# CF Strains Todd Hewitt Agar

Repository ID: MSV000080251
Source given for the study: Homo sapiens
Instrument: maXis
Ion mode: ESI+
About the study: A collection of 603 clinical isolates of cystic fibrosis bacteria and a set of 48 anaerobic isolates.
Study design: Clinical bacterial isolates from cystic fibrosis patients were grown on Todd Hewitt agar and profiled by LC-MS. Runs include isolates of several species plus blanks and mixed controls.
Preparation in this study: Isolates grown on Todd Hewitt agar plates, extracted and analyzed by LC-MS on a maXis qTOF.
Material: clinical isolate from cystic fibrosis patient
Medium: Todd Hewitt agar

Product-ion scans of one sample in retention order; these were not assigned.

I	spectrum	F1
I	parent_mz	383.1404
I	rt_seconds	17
| mass | I(rel) |
| :--- | :--- |
| 203.0651 | 100 |
| 140.0761 | 17 |
| 204.0691 | 17 |
| 251.1652 | 15 |
| 110.0825 | 14 |
| 191.0893 | 10 |
| 176.0763 | 8 |
| 249.0876 | 7 |
| 210.0634 | 7 |
| 254.1228 | 7 |

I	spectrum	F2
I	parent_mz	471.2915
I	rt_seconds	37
| mass | I(rel) |
| :--- | :--- |
| 244.1287 | 100 |
| 147.0746 | 47 |
| 245.1313 | 17 |
| 226.1512 | 16 |
| 227.1058 | 15 |
| 130.0487 | 14 |
| 173.1251 | 14 |
| 129.1007 | 13 |
| 343.2000 | 9 |
| 223.1020 | 8 |

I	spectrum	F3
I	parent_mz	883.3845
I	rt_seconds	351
| mass | I(rel) |
| :--- | :--- |
| 453.1881 | 100 |
| 454.1950 | 33 |
| 323.7571 | 11 |
| 444.9078 | 11 |
| 674.0196 | 11 |
| 173.1279 | 11 |
| 294.0260 | 11 |
| 802.4716 | 11 |
| 219.9954 | 11 |
| 297.1327 | 10 |

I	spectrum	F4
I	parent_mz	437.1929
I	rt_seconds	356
| mass | I(rel) |
| :--- | :--- |
| 437.1919 | 100 |
| 196.9416 | 17 |
| 149.0152 | 15 |
| 216.8751 | 15 |
| 154.9395 | 15 |
| 343.1600 | 14 |
| 303.1147 | 14 |
| 280.1929 | 14 |
| 142.1296 | 12 |
| 162.0074 | 12 |

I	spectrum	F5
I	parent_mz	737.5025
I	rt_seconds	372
| mass | I(rel) |
| :--- | :--- |
| 737.5021 | 100 |
| 437.1932 | 62 |
| 453.1653 | 21 |
| 119.0857 | 15 |
| 439.4314 | 15 |
| 120.0791 | 14 |
| 151.0117 | 14 |
| 244.1320 | 14 |
| 608.1537 | 14 |
| 131.0018 | 14 |

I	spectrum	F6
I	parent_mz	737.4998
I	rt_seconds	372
| mass | I(rel) |
| :--- | :--- |
| 737.4996 | 100 |
| 437.1915 | 42 |
| 438.1953 | 23 |
| 411.1793 | 17 |
| 131.0033 | 15 |
| 268.9991 | 14 |
| 321.9880 | 14 |
| 430.8591 | 14 |
| 175.0421 | 14 |
| 324.2571 | 14 |

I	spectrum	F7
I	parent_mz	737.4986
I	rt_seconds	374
| mass | I(rel) |
| :--- | :--- |
| 737.5026 | 100 |
| 437.1864 | 41 |
| 621.4958 | 16 |
| 389.9668 | 15 |
| 139.0345 | 15 |
| 594.8670 | 15 |
| 368.1212 | 15 |
| 437.0170 | 15 |
| 320.1828 | 14 |
| 228.1720 | 14 |

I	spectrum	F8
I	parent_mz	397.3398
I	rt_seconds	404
| mass | I(rel) |
| :--- | :--- |
| 296.2912 | 100 |
| 297.3019 | 14 |
| 131.0025 | 13 |
| 316.0735 | 12 |
| 364.1964 | 12 |
| 112.0724 | 11 |
| 296.2596 | 11 |
| 180.0808 | 11 |
| 203.1100 | 11 |
| 270.9368 | 11 |

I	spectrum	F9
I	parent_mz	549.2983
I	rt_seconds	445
| mass | I(rel) |
| :--- | :--- |
| 379.1670 | 100 |
| 380.1751 | 22 |
| 104.9918 | 19 |
| 149.0233 | 16 |
| 233.1050 | 13 |
| 223.2738 | 10 |
| 549.3032 | 10 |
| 224.9762 | 9 |
| 319.2081 | 9 |
| 375.3997 | 8 |

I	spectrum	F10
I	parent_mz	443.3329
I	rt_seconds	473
| mass | I(rel) |
| :--- | :--- |
| 443.3331 | 100 |
| 386.1723 | 12 |
| 283.2658 | 11 |
| 382.9873 | 11 |
| 97.0634 | 11 |
| 261.0449 | 11 |
| 355.2038 | 11 |
| 264.8583 | 10 |
| 362.1613 | 10 |
| 440.1563 | 10 |

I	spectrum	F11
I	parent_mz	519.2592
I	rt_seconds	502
| mass | I(rel) |
| :--- | :--- |
| 519.2621 | 100 |
| 75.0821 | 15 |
| 297.2387 | 15 |
| 364.1673 | 15 |
| 176.0667 | 13 |
| 354.1820 | 13 |
| 447.3637 | 13 |
| 141.0249 | 13 |
| 133.0965 | 13 |
| 134.0154 | 12 |

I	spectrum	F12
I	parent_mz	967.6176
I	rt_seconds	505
| mass | I(rel) |
| :--- | :--- |
| 497.2769 | 100 |
| 967.6159 | 43 |
| 87.0461 | 28 |
| 490.4185 | 24 |
| 498.2943 | 23 |
| 520.2518 | 17 |
| 491.4290 | 15 |
| 235.0310 | 14 |
| 499.2869 | 13 |
| 785.4774 | 13 |

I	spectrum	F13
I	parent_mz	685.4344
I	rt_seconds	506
| mass | I(rel) |
| :--- | :--- |
| 353.2655 | 100 |
| 685.4343 | 48 |
| 354.2688 | 21 |
| 355.2679 | 4 |
| 230.1075 | 3 |
| 357.1478 | 3 |
| 134.0869 | 3 |
| 243.9365 | 2 |
| 608.3845 | 2 |
| 405.1480 | 2 |

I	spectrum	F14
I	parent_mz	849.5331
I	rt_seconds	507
| mass | I(rel) |
| :--- | :--- |
| 519.2595 | 100 |
| 520.2588 | 37 |
| 469.9307 | 13 |
| 521.2766 | 12 |
| 807.9883 | 10 |
| 189.1093 | 10 |
| 184.0695 | 10 |
| 481.2325 | 10 |
| 535.2311 | 10 |
| 344.8356 | 10 |

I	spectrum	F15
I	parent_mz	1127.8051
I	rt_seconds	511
| mass | I(rel) |
| :--- | :--- |
| 465.3553 | 100 |
| 466.3597 | 37 |
| 468.4414 | 15 |
| 467.3573 | 8 |
| 469.4423 | 7 |
| 364.2655 | 4 |
| 144.1229 | 4 |
| 518.5491 | 4 |
| 465.6740 | 4 |
| 418.3514 | 3 |

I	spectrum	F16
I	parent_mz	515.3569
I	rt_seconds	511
| mass | I(rel) |
| :--- | :--- |
| 515.3542 | 100 |
| 368.3492 | 26 |
| 172.1070 | 24 |
| 251.0769 | 20 |
| 257.2672 | 19 |
| 295.1731 | 18 |
| 513.4959 | 17 |
| 161.0124 | 17 |
| 307.1023 | 17 |
| 184.8961 | 16 |

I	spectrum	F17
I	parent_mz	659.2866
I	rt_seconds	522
| mass | I(rel) |
| :--- | :--- |
| 659.2834 | 100 |
| 495.2643 | 34 |
| 551.3250 | 17 |
| 607.3867 | 12 |
| 134.0223 | 10 |
| 178.0270 | 10 |
| 129.1019 | 9 |
| 551.3914 | 9 |
| 307.1146 | 9 |
| 592.3492 | 9 |

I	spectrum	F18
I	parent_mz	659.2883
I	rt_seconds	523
| mass | I(rel) |
| :--- | :--- |
| 659.2883 | 100 |
| 495.2637 | 67 |
| 551.3266 | 62 |
| 607.3922 | 29 |
| 383.1294 | 18 |
| 439.2011 | 14 |
| 462.5449 | 11 |
| 157.1090 | 11 |
| 639.3077 | 10 |
| 382.2386 | 9 |

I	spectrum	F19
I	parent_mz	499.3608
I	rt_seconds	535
| mass | I(rel) |
| :--- | :--- |
| 499.3592 | 100 |
| 497.2893 | 17 |
| 282.1602 | 13 |
| 347.0326 | 11 |
| 359.2254 | 11 |
| 151.0096 | 11 |
| 260.1602 | 10 |
| 267.0087 | 10 |
| 209.1467 | 9 |
| 311.2893 | 9 |

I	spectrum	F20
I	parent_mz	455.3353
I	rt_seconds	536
| mass | I(rel) |
| :--- | :--- |
| 455.3348 | 100 |
| 296.3391 | 11 |
| 414.3318 | 10 |
| 164.9436 | 9 |
| 189.0196 | 9 |
| 135.1113 | 9 |
| 210.1139 | 9 |
| 199.0905 | 8 |
| 341.2283 | 8 |
| 321.1556 | 8 |

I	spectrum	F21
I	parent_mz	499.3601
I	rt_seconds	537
| mass | I(rel) |
| :--- | :--- |
| 499.3645 | 100 |
| 288.9629 | 12 |
| 159.0861 | 12 |
| 151.0708 | 11 |
| 199.1320 | 11 |
| 161.0175 | 10 |
| 497.3404 | 10 |
| 333.2082 | 9 |
| 401.2532 | 9 |
| 314.2779 | 9 |

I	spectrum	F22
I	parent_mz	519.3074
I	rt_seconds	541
| mass | I(rel) |
| :--- | :--- |
| 519.3074 | 100 |
| 423.2074 | 18 |
| 483.3590 | 16 |
| 55.9147 | 15 |
| 111.1169 | 14 |
| 331.1098 | 14 |
| 195.9109 | 13 |
| 200.8696 | 13 |
| 282.0463 | 13 |
| 321.2119 | 13 |

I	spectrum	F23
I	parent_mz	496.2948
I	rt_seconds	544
| mass | I(rel) |
| :--- | :--- |
| 496.2926 | 100 |
| 237.2058 | 9 |
| 493.3619 | 9 |
| 411.2734 | 8 |
| 165.0888 | 8 |
| 86.0974 | 8 |
| 494.4500 | 7 |
| 242.9999 | 7 |
| 327.1858 | 7 |
| 140.0652 | 7 |

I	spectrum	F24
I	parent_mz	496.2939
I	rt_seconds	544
| mass | I(rel) |
| :--- | :--- |
| 496.2933 | 100 |
| 253.1184 | 9 |
| 476.7814 | 9 |
| 280.1595 | 7 |
| 295.0357 | 7 |
| 196.0637 | 7 |
| 309.0968 | 7 |
| 169.0455 | 6 |
| 462.2697 | 6 |
| 414.2091 | 6 |

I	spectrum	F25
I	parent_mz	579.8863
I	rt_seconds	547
| mass | I(rel) |
| :--- | :--- |
| 368.3519 | 100 |
| 369.3597 | 37 |
| 577.4603 | 22 |
| 203.1228 | 21 |
| 578.3635 | 18 |
| 433.3230 | 15 |
| 450.4284 | 15 |
| 238.1097 | 14 |
| 389.1829 | 14 |
| 200.1263 | 14 |

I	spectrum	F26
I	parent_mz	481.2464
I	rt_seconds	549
| mass | I(rel) |
| :--- | :--- |
| 481.2489 | 100 |
| 425.1759 | 17 |
| 426.1852 | 14 |
| 393.1969 | 14 |
| 228.2713 | 13 |
| 326.4054 | 11 |
| 142.9554 | 10 |
| 361.1974 | 10 |
| 352.1906 | 10 |
| 103.0398 | 9 |

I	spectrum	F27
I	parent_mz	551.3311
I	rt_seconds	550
| mass | I(rel) |
| :--- | :--- |
| 551.3275 | 100 |
| 495.2740 | 18 |
| 439.2930 | 16 |
| 372.1521 | 13 |
| 321.1396 | 12 |
| 406.2321 | 12 |
| 271.1258 | 12 |
| 289.1506 | 11 |
| 218.1235 | 11 |
| 381.2903 | 11 |

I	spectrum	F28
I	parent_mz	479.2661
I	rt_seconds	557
| mass | I(rel) |
| :--- | :--- |
| 479.2654 | 100 |
| 107.9728 | 10 |
| 212.2389 | 9 |
| 125.9254 | 9 |
| 281.1246 | 9 |
| 164.9222 | 8 |
| 199.1203 | 8 |
| 286.3383 | 8 |
| 181.0847 | 8 |
| 285.0077 | 7 |

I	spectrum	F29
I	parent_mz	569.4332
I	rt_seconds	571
| mass | I(rel) |
| :--- | :--- |
| 363.2665 | 100 |
| 569.4333 | 89 |
| 157.0994 | 67 |
| 219.1705 | 51 |
| 307.2008 | 43 |
| 511.2676 | 42 |
| 364.2702 | 40 |
| 291.1157 | 33 |
| 512.2708 | 27 |
| 383.1778 | 23 |

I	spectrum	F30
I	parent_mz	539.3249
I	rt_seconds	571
| mass | I(rel) |
| :--- | :--- |
| 539.3253 | 100 |
| 256.2693 | 31 |
| 282.2818 | 28 |
| 311.2958 | 26 |
| 227.2034 | 17 |
| 264.1223 | 17 |
| 369.4310 | 16 |
| 239.1659 | 16 |
| 499.1090 | 16 |
| 90.9770 | 15 |

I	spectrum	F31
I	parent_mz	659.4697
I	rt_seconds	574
| mass | I(rel) |
| :--- | :--- |
| 659.4705 | 100 |
| 495.2669 | 69 |
| 551.3336 | 43 |
| 439.2013 | 26 |
| 133.0851 | 23 |
| 607.3919 | 17 |
| 496.2724 | 17 |
| 298.1685 | 16 |
| 499.1363 | 16 |
| 161.0474 | 15 |

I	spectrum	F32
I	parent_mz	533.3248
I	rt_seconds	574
| mass | I(rel) |
| :--- | :--- |
| 403.2035 | 100 |
| 533.3237 | 90 |
| 404.2080 | 50 |
| 459.2644 | 44 |
| 197.0344 | 30 |
| 531.3972 | 30 |
| 347.1451 | 28 |
| 100.0772 | 21 |
| 276.2239 | 21 |
| 182.8927 | 20 |

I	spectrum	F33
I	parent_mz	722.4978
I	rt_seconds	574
| mass | I(rel) |
| :--- | :--- |
| 685.4323 | 100 |
| 686.4387 | 25 |
| 663.4584 | 23 |
| 551.3289 | 20 |
| 608.3946 | 15 |
| 607.3862 | 14 |
| 496.2680 | 13 |
| 495.2713 | 12 |
| 442.0233 | 10 |
| 95.1033 | 9 |

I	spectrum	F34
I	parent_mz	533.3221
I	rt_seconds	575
| mass | I(rel) |
| :--- | :--- |
| 403.2019 | 100 |
| 347.1409 | 48 |
| 459.2635 | 37 |
| 404.2035 | 35 |
| 291.0782 | 27 |
| 460.2644 | 19 |
| 515.3240 | 15 |
| 531.3797 | 15 |
| 253.0930 | 13 |
| 347.1955 | 12 |

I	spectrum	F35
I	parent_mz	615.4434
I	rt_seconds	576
| mass | I(rel) |
| :--- | :--- |
| 615.4462 | 100 |
| 227.1196 | 15 |
| 613.4155 | 14 |
| 332.1700 | 13 |
| 611.6984 | 12 |
| 177.1134 | 12 |
| 313.0481 | 12 |
| 413.2816 | 12 |
| 340.7782 | 12 |
| 221.1339 | 11 |

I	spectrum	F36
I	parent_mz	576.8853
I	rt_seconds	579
| mass | I(rel) |
| :--- | :--- |
| 537.3096 | 100 |
| 538.3074 | 34 |
| 576.8895 | 18 |
| 539.3135 | 13 |
| 404.2072 | 10 |
| 232.1291 | 9 |
| 144.0789 | 8 |
| 515.3332 | 8 |
| 166.1092 | 8 |
| 102.0938 | 8 |

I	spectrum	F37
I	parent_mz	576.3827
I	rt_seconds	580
| mass | I(rel) |
| :--- | :--- |
| 576.3863 | 100 |
| 537.3136 | 60 |
| 538.3151 | 27 |
| 210.1165 | 21 |
| 408.3314 | 20 |
| 439.2804 | 20 |
| 371.1626 | 18 |
| 265.2148 | 18 |
| 138.0918 | 18 |
| 233.1390 | 18 |

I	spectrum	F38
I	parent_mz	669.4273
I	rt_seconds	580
| mass | I(rel) |
| :--- | :--- |
| 669.4290 | 100 |
| 227.1238 | 58 |
| 203.1240 | 39 |
| 186.1209 | 35 |
| 229.1388 | 34 |
| 87.0441 | 31 |
| 233.1712 | 28 |
| 397.2216 | 28 |
| 653.4578 | 27 |
| 200.1173 | 25 |

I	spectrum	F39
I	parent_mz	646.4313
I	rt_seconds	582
| mass | I(rel) |
| :--- | :--- |
| 646.4302 | 100 |
| 280.1529 | 25 |
| 644.4134 | 25 |
| 534.3050 | 23 |
| 262.1474 | 22 |
| 586.3986 | 22 |
| 587.4057 | 20 |
| 414.2610 | 17 |
| 515.3314 | 15 |
| 590.4066 | 14 |

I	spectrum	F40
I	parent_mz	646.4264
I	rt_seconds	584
| mass | I(rel) |
| :--- | :--- |
| 646.4300 | 100 |
| 587.4025 | 36 |
| 534.2958 | 29 |
| 644.6501 | 21 |
| 586.4090 | 20 |
| 262.1418 | 19 |
| 211.0827 | 18 |
| 527.4065 | 17 |
| 95.0878 | 16 |
| 218.1753 | 15 |

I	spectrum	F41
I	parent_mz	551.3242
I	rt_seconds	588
| mass | I(rel) |
| :--- | :--- |
| 551.3226 | 100 |
| 536.2087 | 15 |
| 413.2640 | 15 |
| 301.1422 | 15 |
| 549.3727 | 13 |
| 157.0793 | 13 |
| 298.3427 | 13 |
| 415.2405 | 12 |
| 226.1346 | 11 |
| 236.1225 | 11 |

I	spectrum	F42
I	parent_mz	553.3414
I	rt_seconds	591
| mass | I(rel) |
| :--- | :--- |
| 553.3374 | 100 |
| 550.6272 | 52 |
| 551.6311 | 40 |
| 551.3228 | 38 |
| 413.2675 | 14 |
| 120.0815 | 13 |
| 149.0185 | 10 |
| 473.6531 | 8 |
| 284.1033 | 7 |
| 289.1584 | 7 |

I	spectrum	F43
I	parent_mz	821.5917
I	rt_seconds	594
| mass | I(rel) |
| :--- | :--- |
| 821.5900 | 100 |
| 549.3798 | 16 |
| 431.1640 | 13 |
| 517.6229 | 13 |
| 108.0842 | 12 |
| 87.0385 | 11 |
| 336.1472 | 11 |
| 290.1348 | 10 |
| 801.6369 | 10 |
| 341.3326 | 10 |

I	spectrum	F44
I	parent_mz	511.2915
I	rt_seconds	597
| mass | I(rel) |
| :--- | :--- |
| 511.2918 | 100 |
| 149.0198 | 19 |
| 283.2606 | 14 |
| 125.0748 | 12 |
| 256.2622 | 10 |
| 409.0018 | 10 |
| 248.0204 | 10 |
| 274.2707 | 10 |
| 130.1588 | 9 |
| 357.3276 | 9 |

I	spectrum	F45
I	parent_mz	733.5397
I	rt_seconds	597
| mass | I(rel) |
| :--- | :--- |
| 733.5424 | 100 |
| 577.3250 | 12 |
| 591.5314 | 11 |
| 731.5134 | 9 |
| 175.1396 | 9 |
| 291.2095 | 9 |
| 115.0762 | 8 |
| 87.0445 | 8 |
| 255.1208 | 8 |
| 273.1758 | 8 |

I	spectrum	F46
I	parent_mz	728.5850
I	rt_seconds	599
| mass | I(rel) |
| :--- | :--- |
| 685.4363 | 100 |
| 686.4360 | 42 |
| 177.1142 | 38 |
| 337.1049 | 22 |
| 687.4399 | 21 |
| 331.2108 | 20 |
| 315.2857 | 18 |
| 541.2994 | 17 |
| 89.0570 | 17 |
| 649.9349 | 17 |

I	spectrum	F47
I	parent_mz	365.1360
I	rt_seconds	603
| mass | I(rel) |
| :--- | :--- |
| 261.1284 | 100 |
| 79.0519 | 89 |
| 193.0826 | 89 |
| 184.1717 | 87 |
| 80.9473 | 82 |
| 289.2523 | 79 |
| 97.0027 | 78 |
| 335.2784 | 71 |
| 147.0582 | 68 |
| 349.3237 | 67 |

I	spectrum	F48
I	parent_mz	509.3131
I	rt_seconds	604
| mass | I(rel) |
| :--- | :--- |
| 509.3164 | 100 |
| 507.3261 | 25 |
| 149.1292 | 16 |
| 175.0398 | 12 |
| 351.8401 | 12 |
| 185.1497 | 10 |
| 369.3165 | 10 |
| 228.2324 | 10 |
| 255.1179 | 9 |
| 81.0690 | 9 |

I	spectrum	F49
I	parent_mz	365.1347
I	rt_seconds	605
| mass | I(rel) |
| :--- | :--- |
| 349.3203 | 100 |
| 183.1860 | 64 |
| 101.0600 | 63 |
| 184.1675 | 58 |
| 193.0882 | 57 |
| 349.1976 | 51 |
| 212.7754 | 48 |
| 161.9314 | 47 |
| 310.1425 | 46 |
| 213.9514 | 41 |

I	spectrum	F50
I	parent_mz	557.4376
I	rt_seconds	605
| mass | I(rel) |
| :--- | :--- |
| 557.4384 | 100 |
| 513.3491 | 13 |
| 457.2773 | 13 |
| 133.0835 | 10 |
| 461.3810 | 10 |
| 285.2366 | 10 |
| 111.0141 | 9 |
| 554.3828 | 9 |
| 135.1016 | 9 |
| 123.0865 | 8 |

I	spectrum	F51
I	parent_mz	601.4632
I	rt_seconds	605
| mass | I(rel) |
| :--- | :--- |
| 601.4648 | 100 |
| 599.3566 | 12 |
| 599.4258 | 10 |
| 414.2819 | 9 |
| 157.0835 | 9 |
| 133.0943 | 9 |
| 175.1346 | 8 |
| 519.2722 | 8 |
| 599.9213 | 8 |
| 125.1350 | 8 |

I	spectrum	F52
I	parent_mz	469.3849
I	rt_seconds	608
| mass | I(rel) |
| :--- | :--- |
| 469.3856 | 100 |
| 439.2404 | 6 |
| 311.0842 | 5 |
| 316.1055 | 5 |
| 426.3458 | 5 |
| 378.3340 | 4 |
| 387.3383 | 4 |
| 140.1483 | 4 |
| 270.2437 | 4 |
| 467.5403 | 4 |

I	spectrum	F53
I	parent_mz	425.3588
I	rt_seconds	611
| mass | I(rel) |
| :--- | :--- |
| 425.3595 | 100 |
| 127.0727 | 13 |
| 146.1270 | 12 |
| 226.2099 | 12 |
| 103.0381 | 12 |
| 176.0619 | 12 |
| 405.3841 | 12 |
| 327.0741 | 12 |
| 423.1620 | 12 |
| 93.0747 | 11 |

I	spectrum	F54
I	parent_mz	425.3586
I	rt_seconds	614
| mass | I(rel) |
| :--- | :--- |
| 423.3264 | 100 |
| 425.3567 | 15 |
| 408.2954 | 7 |
| 407.2905 | 6 |
| 393.2733 | 5 |
| 289.2096 | 5 |
| 231.1889 | 5 |
| 126.9722 | 5 |
| 351.2599 | 4 |
| 155.0723 | 4 |

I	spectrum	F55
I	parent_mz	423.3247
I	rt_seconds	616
| mass | I(rel) |
| :--- | :--- |
| 423.3268 | 100 |
| 121.1056 | 18 |
| 407.2848 | 18 |
| 184.8869 | 16 |
| 132.8884 | 14 |
| 149.0229 | 13 |
| 363.8902 | 12 |
| 334.1707 | 12 |
| 301.0115 | 11 |
| 204.0665 | 11 |

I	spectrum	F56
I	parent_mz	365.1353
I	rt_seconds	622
| mass | I(rel) |
| :--- | :--- |
| 284.2999 | 100 |
| 183.1862 | 88 |
| 90.9715 | 81 |
| 285.2986 | 77 |
| 243.0963 | 76 |
| 305.1503 | 68 |
| 199.9608 | 64 |
| 117.0727 | 62 |
| 332.3992 | 62 |
| 159.7988 | 61 |

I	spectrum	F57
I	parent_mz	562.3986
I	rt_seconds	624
| mass | I(rel) |
| :--- | :--- |
| 363.1689 | 100 |
| 307.1078 | 48 |
| 419.2324 | 38 |
| 475.2922 | 36 |
| 310.3074 | 36 |
| 420.2370 | 30 |
| 364.1753 | 24 |
| 309.3221 | 23 |
| 560.5092 | 21 |
| 282.2794 | 19 |

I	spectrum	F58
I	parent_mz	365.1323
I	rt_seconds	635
| mass | I(rel) |
| :--- | :--- |
| 80.9489 | 100 |
| 316.2947 | 94 |
| 284.2928 | 92 |
| 251.7182 | 86 |
| 363.3228 | 81 |
| 179.1422 | 78 |
| 84.0617 | 73 |
| 310.2184 | 72 |
| 363.3758 | 67 |
| 119.0809 | 63 |

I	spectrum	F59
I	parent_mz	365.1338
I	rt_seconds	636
| mass | I(rel) |
| :--- | :--- |
| 305.1556 | 100 |
| 167.0992 | 91 |
| 167.1429 | 90 |
| 347.7087 | 87 |
| 120.0766 | 86 |
| 183.2041 | 78 |
| 284.2898 | 69 |
| 80.9507 | 68 |
| 232.0497 | 68 |
| 183.1810 | 65 |

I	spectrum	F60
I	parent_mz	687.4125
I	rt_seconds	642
| mass | I(rel) |
| :--- | :--- |
| 687.4144 | 100 |
| 685.4330 | 29 |
| 549.4745 | 19 |
| 684.4369 | 17 |
| 118.0896 | 17 |
| 87.0445 | 14 |
| 97.1064 | 14 |
| 163.0232 | 13 |
| 393.2238 | 12 |
| 450.0915 | 12 |

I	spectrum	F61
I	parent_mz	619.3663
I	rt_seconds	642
| mass | I(rel) |
| :--- | :--- |
| 619.3643 | 100 |
| 176.0667 | 23 |
| 617.4519 | 16 |
| 314.1880 | 16 |
| 360.2643 | 15 |
| 415.7266 | 14 |
| 336.3217 | 14 |
| 426.7425 | 14 |
| 617.5099 | 13 |
| 212.1433 | 13 |

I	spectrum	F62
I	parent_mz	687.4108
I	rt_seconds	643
| mass | I(rel) |
| :--- | :--- |
| 687.4070 | 100 |
| 685.4349 | 39 |
| 87.0432 | 22 |
| 684.4290 | 15 |
| 186.1240 | 15 |
| 113.1350 | 14 |
| 683.4348 | 12 |
| 685.1633 | 12 |
| 212.2211 | 11 |
| 335.1718 | 11 |

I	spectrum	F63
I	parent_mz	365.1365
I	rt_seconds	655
| mass | I(rel) |
| :--- | :--- |
| 162.0448 | 100 |
| 163.0942 | 72 |
| 301.2027 | 68 |
| 247.1972 | 67 |
| 85.1057 | 62 |
| 112.0804 | 56 |
| 324.3285 | 52 |
| 183.1799 | 47 |
| 271.0176 | 45 |
| 189.1605 | 44 |

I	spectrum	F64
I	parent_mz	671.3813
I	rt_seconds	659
| mass | I(rel) |
| :--- | :--- |
| 671.3795 | 100 |
| 471.3398 | 17 |
| 107.9666 | 16 |
| 669.4274 | 15 |
| 210.1445 | 13 |
| 547.0673 | 12 |
| 175.0843 | 11 |
| 88.0467 | 11 |
| 162.0678 | 11 |
| 367.2102 | 10 |

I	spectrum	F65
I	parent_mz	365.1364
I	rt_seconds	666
| mass | I(rel) |
| :--- | :--- |
| 183.1861 | 100 |
| 296.8246 | 64 |
| 297.3146 | 59 |
| 161.0172 | 56 |
| 184.2072 | 56 |
| 184.8912 | 56 |
| 343.9800 | 55 |
| 304.2027 | 46 |
| 365.1344 | 46 |
| 307.9519 | 43 |

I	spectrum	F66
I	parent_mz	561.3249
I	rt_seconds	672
| mass | I(rel) |
| :--- | :--- |
| 559.3821 | 100 |
| 561.3267 | 62 |
| 559.5161 | 56 |
| 282.2805 | 48 |
| 515.3173 | 29 |
| 559.4219 | 27 |
| 558.5042 | 20 |
| 256.9160 | 19 |
| 350.1989 | 16 |
| 130.1572 | 16 |

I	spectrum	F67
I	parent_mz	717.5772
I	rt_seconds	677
| mass | I(rel) |
| :--- | :--- |
| 497.3860 | 100 |
| 498.3855 | 28 |
| 717.5750 | 26 |
| 575.6243 | 14 |
| 441.3090 | 10 |
| 586.5969 | 9 |
| 499.3899 | 8 |
| 149.1639 | 8 |
| 460.0460 | 8 |
| 420.3372 | 7 |

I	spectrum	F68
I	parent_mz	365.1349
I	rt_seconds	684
| mass | I(rel) |
| :--- | :--- |
| 182.9542 | 100 |
| 321.2076 | 97 |
| 179.1080 | 85 |
| 85.0765 | 84 |
| 183.1865 | 81 |
| 295.1241 | 76 |
| 349.3125 | 74 |
| 162.0502 | 69 |
| 207.7997 | 66 |
| 324.3186 | 63 |

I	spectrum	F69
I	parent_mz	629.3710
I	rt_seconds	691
| mass | I(rel) |
| :--- | :--- |
| 629.3727 | 100 |
| 226.9476 | 15 |
| 627.5801 | 11 |
| 162.0427 | 10 |
| 261.1317 | 10 |
| 90.9773 | 10 |
| 265.1908 | 9 |
| 284.2602 | 9 |
| 226.9697 | 8 |
| 496.2768 | 8 |

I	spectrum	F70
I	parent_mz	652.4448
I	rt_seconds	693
| mass | I(rel) |
| :--- | :--- |
| 495.2628 | 100 |
| 551.3291 | 44 |
| 496.2617 | 34 |
| 440.2098 | 31 |
| 607.3803 | 27 |
| 104.9717 | 20 |
| 158.9571 | 19 |
| 440.2637 | 17 |
| 608.3939 | 16 |
| 649.4299 | 15 |

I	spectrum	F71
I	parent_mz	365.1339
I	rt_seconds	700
| mass | I(rel) |
| :--- | :--- |
| 323.1635 | 100 |
| 162.0594 | 93 |
| 363.3242 | 86 |
| 183.1842 | 84 |
| 184.1962 | 82 |
| 305.1670 | 82 |
| 131.0883 | 77 |
| 182.8900 | 77 |
| 285.8178 | 77 |
| 184.1773 | 74 |

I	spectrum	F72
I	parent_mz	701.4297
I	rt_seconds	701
| mass | I(rel) |
| :--- | :--- |
| 701.4274 | 100 |
| 698.4406 | 13 |
| 447.2881 | 11 |
| 699.4622 | 9 |
| 327.1887 | 7 |
| 148.0507 | 6 |
| 699.4468 | 6 |
| 574.3444 | 6 |
| 331.2140 | 6 |
| 369.7863 | 6 |

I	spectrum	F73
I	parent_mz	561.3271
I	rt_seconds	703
| mass | I(rel) |
| :--- | :--- |
| 561.3278 | 100 |
| 559.3835 | 52 |
| 559.5131 | 39 |
| 515.3081 | 17 |
| 559.4532 | 14 |
| 162.0485 | 14 |
| 190.0488 | 14 |
| 135.1137 | 14 |
| 415.3565 | 13 |
| 559.3260 | 13 |

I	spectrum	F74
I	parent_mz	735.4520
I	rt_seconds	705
| mass | I(rel) |
| :--- | :--- |
| 735.4513 | 100 |
| 733.5489 | 14 |
| 731.5435 | 12 |
| 221.1416 | 11 |
| 690.4346 | 10 |
| 733.0543 | 10 |
| 134.8227 | 9 |
| 244.1702 | 9 |
| 301.1944 | 9 |
| 494.9718 | 9 |

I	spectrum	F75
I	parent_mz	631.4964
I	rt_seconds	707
| mass | I(rel) |
| :--- | :--- |
| 474.3107 | 100 |
| 530.3720 | 95 |
| 586.4398 | 56 |
| 475.3135 | 45 |
| 531.3774 | 30 |
| 587.4428 | 24 |
| 476.3153 | 24 |
| 588.4449 | 24 |
| 418.2525 | 16 |
| 273.1892 | 15 |

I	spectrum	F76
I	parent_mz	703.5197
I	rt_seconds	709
| mass | I(rel) |
| :--- | :--- |
| 530.3717 | 100 |
| 586.4368 | 82 |
| 587.4418 | 47 |
| 531.3778 | 44 |
| 474.3127 | 34 |
| 701.4178 | 26 |
| 588.4421 | 23 |
| 475.3042 | 21 |
| 467.2068 | 20 |
| 80.9528 | 18 |

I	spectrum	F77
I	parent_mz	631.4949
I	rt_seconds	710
| mass | I(rel) |
| :--- | :--- |
| 530.3746 | 100 |
| 586.4369 | 73 |
| 474.3125 | 58 |
| 587.4392 | 28 |
| 531.3785 | 27 |
| 475.3150 | 21 |
| 418.2473 | 10 |
| 629.4149 | 8 |
| 628.7568 | 7 |
| 586.3817 | 7 |

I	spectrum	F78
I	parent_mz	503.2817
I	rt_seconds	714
| mass | I(rel) |
| :--- | :--- |
| 503.2823 | 100 |
| 371.1602 | 25 |
| 501.3589 | 25 |
| 216.9188 | 21 |
| 179.0284 | 18 |
| 181.9501 | 17 |
| 234.0472 | 16 |
| 163.0007 | 16 |
| 184.8863 | 16 |
| 300.1143 | 15 |

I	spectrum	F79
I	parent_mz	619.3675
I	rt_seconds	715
| mass | I(rel) |
| :--- | :--- |
| 619.3655 | 100 |
| 186.1221 | 16 |
| 617.4645 | 14 |
| 439.3357 | 13 |
| 474.2455 | 13 |
| 199.1389 | 13 |
| 177.0471 | 12 |
| 561.3889 | 12 |
| 334.1695 | 12 |
| 546.3199 | 12 |

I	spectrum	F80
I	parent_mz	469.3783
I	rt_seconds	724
| mass | I(rel) |
| :--- | :--- |
| 469.3789 | 100 |
| 301.2900 | 51 |
| 189.9659 | 45 |
| 198.9700 | 45 |
| 400.9734 | 45 |
| 107.9669 | 44 |
| 172.1197 | 42 |
| 176.0610 | 42 |
| 185.0092 | 40 |
| 204.0885 | 40 |

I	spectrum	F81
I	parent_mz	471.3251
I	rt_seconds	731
| mass | I(rel) |
| :--- | :--- |
| 471.3293 | 100 |
| 176.0582 | 20 |
| 189.1218 | 17 |
| 421.3866 | 17 |
| 210.9685 | 17 |
| 214.0056 | 17 |
| 200.9528 | 15 |
| 466.6627 | 15 |
| 184.8865 | 15 |
| 451.0058 | 14 |

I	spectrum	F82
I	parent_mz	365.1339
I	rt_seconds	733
| mass | I(rel) |
| :--- | :--- |
| 184.8949 | 100 |
| 184.1738 | 69 |
| 310.0328 | 69 |
| 325.1879 | 67 |
| 90.9767 | 60 |
| 183.1904 | 60 |
| 245.2256 | 53 |
| 241.0379 | 50 |
| 163.9991 | 47 |
| 309.1444 | 44 |

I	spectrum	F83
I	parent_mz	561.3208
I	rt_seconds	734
| mass | I(rel) |
| :--- | :--- |
| 561.3222 | 100 |
| 559.3795 | 57 |
| 559.5088 | 26 |
| 515.3119 | 24 |
| 158.9587 | 17 |
| 559.1608 | 16 |
| 559.2220 | 15 |
| 184.8949 | 15 |
| 325.3255 | 15 |
| 353.2124 | 15 |

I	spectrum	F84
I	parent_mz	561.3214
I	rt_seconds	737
| mass | I(rel) |
| :--- | :--- |
| 561.3231 | 100 |
| 559.3821 | 82 |
| 559.5139 | 47 |
| 226.9541 | 17 |
| 107.9665 | 16 |
| 300.2754 | 16 |
| 270.2982 | 15 |
| 309.3161 | 15 |
| 279.0783 | 15 |
| 323.1732 | 15 |

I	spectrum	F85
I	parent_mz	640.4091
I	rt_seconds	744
| mass | I(rel) |
| :--- | :--- |
| 637.5349 | 100 |
| 351.7271 | 91 |
| 290.9954 | 82 |
| 627.3364 | 76 |
| 184.8949 | 74 |
| 175.1234 | 67 |
| 291.2124 | 67 |
| 309.6725 | 66 |
| 216.9503 | 65 |
| 437.1768 | 65 |

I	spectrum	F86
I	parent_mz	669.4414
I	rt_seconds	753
| mass | I(rel) |
| :--- | :--- |
| 669.4454 | 100 |
| 226.9536 | 9 |
| 666.4462 | 9 |
| 283.2877 | 7 |
| 359.2051 | 7 |
| 201.0510 | 7 |
| 497.8342 | 7 |
| 158.9637 | 6 |
| 432.8043 | 6 |
| 552.4412 | 6 |

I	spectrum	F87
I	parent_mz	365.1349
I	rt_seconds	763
| mass | I(rel) |
| :--- | :--- |
| 183.1834 | 100 |
| 158.9605 | 65 |
| 122.0918 | 58 |
| 90.9769 | 49 |
| 283.2228 | 48 |
| 226.9570 | 47 |
| 254.2175 | 47 |
| 221.1411 | 44 |
| 162.0506 | 42 |
| 158.1119 | 38 |

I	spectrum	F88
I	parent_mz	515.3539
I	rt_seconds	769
| mass | I(rel) |
| :--- | :--- |
| 515.3553 | 100 |
| 226.9482 | 22 |
| 79.9737 | 18 |
| 91.0490 | 17 |
| 143.0148 | 17 |
| 449.1607 | 15 |
| 513.4141 | 15 |
| 229.2305 | 15 |
| 377.2397 | 15 |
| 128.9551 | 14 |

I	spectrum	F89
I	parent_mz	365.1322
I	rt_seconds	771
| mass | I(rel) |
| :--- | :--- |
| 183.1842 | 100 |
| 243.1348 | 86 |
| 309.0987 | 86 |
| 90.9728 | 85 |
| 120.0829 | 79 |
| 259.7800 | 76 |
| 124.0604 | 71 |
| 166.1546 | 65 |
| 325.1805 | 62 |
| 162.0496 | 56 |

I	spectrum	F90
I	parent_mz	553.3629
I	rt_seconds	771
| mass | I(rel) |
| :--- | :--- |
| 550.6257 | 100 |
| 551.6249 | 65 |
| 551.3500 | 27 |
| 288.1983 | 15 |
| 313.1662 | 11 |
| 87.0420 | 8 |
| 227.1994 | 8 |
| 246.2693 | 8 |
| 407.2854 | 8 |
| 377.3424 | 8 |

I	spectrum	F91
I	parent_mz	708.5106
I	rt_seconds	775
| mass | I(rel) |
| :--- | :--- |
| 551.3252 | 100 |
| 607.3880 | 65 |
| 608.3917 | 34 |
| 553.3328 | 29 |
| 495.2592 | 24 |
| 663.4546 | 22 |
| 552.3344 | 22 |
| 706.1542 | 21 |
| 264.1473 | 18 |
| 537.3968 | 17 |

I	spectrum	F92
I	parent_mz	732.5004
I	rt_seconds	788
| mass | I(rel) |
| :--- | :--- |
| 687.4399 | 100 |
| 688.4454 | 84 |
| 689.4528 | 21 |
| 686.4399 | 19 |
| 226.9489 | 13 |
| 663.4619 | 13 |
| 690.4429 | 10 |
| 120.9742 | 8 |
| 688.5319 | 8 |
| 423.7722 | 7 |

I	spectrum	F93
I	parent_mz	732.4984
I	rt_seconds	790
| mass | I(rel) |
| :--- | :--- |
| 687.4412 | 100 |
| 688.4449 | 85 |
| 686.4354 | 25 |
| 607.3798 | 13 |
| 551.3369 | 9 |
| 689.4467 | 9 |
| 690.4611 | 8 |
| 495.2663 | 8 |
| 663.4514 | 7 |
| 671.4871 | 7 |

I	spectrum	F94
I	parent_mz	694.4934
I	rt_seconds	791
| mass | I(rel) |
| :--- | :--- |
| 495.2678 | 100 |
| 551.3237 | 87 |
| 607.3859 | 84 |
| 663.4482 | 51 |
| 608.3909 | 47 |
| 552.3326 | 45 |
| 550.4808 | 40 |
| 226.9496 | 39 |
| 665.4584 | 27 |
| 664.4474 | 24 |

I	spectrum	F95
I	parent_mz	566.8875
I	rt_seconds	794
| mass | I(rel) |
| :--- | :--- |
| 226.9513 | 100 |
| 158.9661 | 29 |
| 282.2760 | 16 |
| 116.0656 | 11 |
| 216.9157 | 11 |
| 90.9774 | 11 |
| 312.2884 | 10 |
| 174.9318 | 10 |
| 211.0562 | 10 |
| 511.2977 | 10 |
